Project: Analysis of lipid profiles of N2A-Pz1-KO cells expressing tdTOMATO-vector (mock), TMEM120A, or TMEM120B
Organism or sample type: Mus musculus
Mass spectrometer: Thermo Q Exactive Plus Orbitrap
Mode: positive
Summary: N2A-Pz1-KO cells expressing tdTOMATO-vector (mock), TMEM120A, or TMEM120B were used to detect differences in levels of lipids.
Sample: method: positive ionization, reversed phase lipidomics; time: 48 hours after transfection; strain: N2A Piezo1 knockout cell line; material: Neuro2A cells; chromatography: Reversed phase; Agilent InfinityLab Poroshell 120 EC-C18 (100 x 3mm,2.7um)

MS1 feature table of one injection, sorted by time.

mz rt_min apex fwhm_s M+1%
1263.1703 17.09 2.7e5 8 104
796.7743 17.11 7.7e5 13 65
982.8624 17.11 3.1e5 20 58
243.2103 17.11 2.7e5 13 -
371.2040 17.11 1.9e5 168 -
910.8209 17.12 1.4e6 24 -
857.7558 17.12 1.2e6 12 58
936.8943 17.14 9.4e5 11 62
922.8785 17.14 9.2e5 10 61
917.8349 17.14 5.0e5 16 -
865.7608 17.14 3.2e5 17 64
678.6176 17.14 2.5e5 11 56
255.2315 17.14 1.8e5 401 -
948.8941 17.16 1.5e6 12 61
694.6495 17.16 8.7e5 11 67
430.2584 17.16 4.6e5 269 -
1289.1864 17.16 2.0e5 11 118
1294.1409 17.16 1.8e5 6 -
822.7900 17.18 1.6e6 13 58
962.9100 17.18 1.4e6 12 81
974.9099 17.18 9.3e5 13 -
832.8585 17.18 2.9e5 11 63
367.3356 17.19 8.2e5 13 27
502.4105 17.19 2.0e5 203 -
649.5909 17.19 1.9e5 12 -
988.9255 17.21 9.4e5 12 66
933.8663 17.21 8.5e5 13 -
954.8472 17.21 5.4e5 16 71
434.3108 17.21 2.1e5 195 -
975.9132 17.22 6.7e5 12 39
848.8056 17.25 1.0e6 13 53
935.8027 17.26 5.8e5 14 62
697.5889 17.26 3.5e5 10 -
911.8243 17.28 9.2e5 23 -
659.5730 17.28 6.7e5 9 53
958.8776 17.28 4.4e5 14 73
1014.9410 17.28 2.4e5 15 79
381.3509 17.28 2.2e5 10 -
633.5575 17.28 2.0e5 8 -
891.7766 17.28 1.9e5 13 58
682.6495 17.28 1.8e5 6 54
940.8524 17.29 8.9e5 17 63
866.8163 17.29 6.6e5 16 -
967.8716 17.29 2.2e5 20 -
1702.5422 17.29 2.2e5 6 -
915.7764 17.29 1.8e5 10 77
720.6649 17.30 3.1e5 11 64
1000.9255 17.30 2.2e5 14 79
423.3979 17.30 2.2e5 12 -
698.5920 17.30 1.8e5 8 -
486.3551 17.30 1.8e5 115 -
694.6384 17.32 2.8e5 13 -
840.8224 17.32 2.8e5 16 -
875.8244 17.32 2.0e5 18 -
1608.5018 17.32 1.8e5 8 136
867.8195 17.33 4.9e5 16 27
1703.5456 17.33 1.8e5 8 63
892.8317 17.35 1.3e6 13 -
565.5550 17.35 1.2e6 14 42
936.8363 17.35 9.0e5 12 63
509.4923 17.35 6.8e5 14 -
1629.5618 17.35 6.5e5 8 94
1634.5168 17.35 4.1e5 8 127
966.8681 17.35 3.4e5 18 -
1603.5462 17.35 2.5e5 8 103
836.8427 17.35 2.4e5 7 -
234.0546 17.35 2.3e5 425 -
523.4717 17.35 2.0e5 12 -
886.8211 17.36 1.3e6 18 63
908.8899 17.36 6.8e5 13 -
551.5029 17.36 4.7e5 11 34
866.8457 17.36 4.2e5 14 -
874.8211 17.36 3.1e5 16 -
836.7639 17.36 2.6e5 13 -
1655.5776 17.37 5.6e5 8 105
923.7633 17.37 1.9e5 9 -
819.7789 17.39 1.7e6 12 59
893.8351 17.39 6.3e5 17 -
591.5705 17.39 6.0e5 13 -
1660.5324 17.39 4.3e5 9 143
577.5184 17.39 3.8e5 13 -
918.8472 17.40 9.6e5 13 68
956.8627 17.40 7.5e5 19 69
846.7974 17.40 4.1e5 12 32
1686.5478 17.40 3.5e5 7 93
510.4958 17.40 2.7e5 14 -
890.8490 17.42 1.2e6 18 70
589.5547 17.42 4.5e5 14 50
1657.5836 17.42 3.9e5 9 39
409.3823 17.42 1.9e5 15 -
444.2740 17.43 3.3e5 159 -
592.5737 17.43 3.2e5 12 -
1681.5920 17.43 2.9e5 8 126
917.7918 17.43 2.4e5 13 -
912.8367 17.44 1.4e6 14 71
647.5729 17.44 1.2e6 16 52
845.7940 17.44 6.9e5 14 -
1499.4039 17.44 3.4e5 8 105
1473.3880 17.44 2.0e5 8 79
946.9146 17.46 1.8e6 13 65
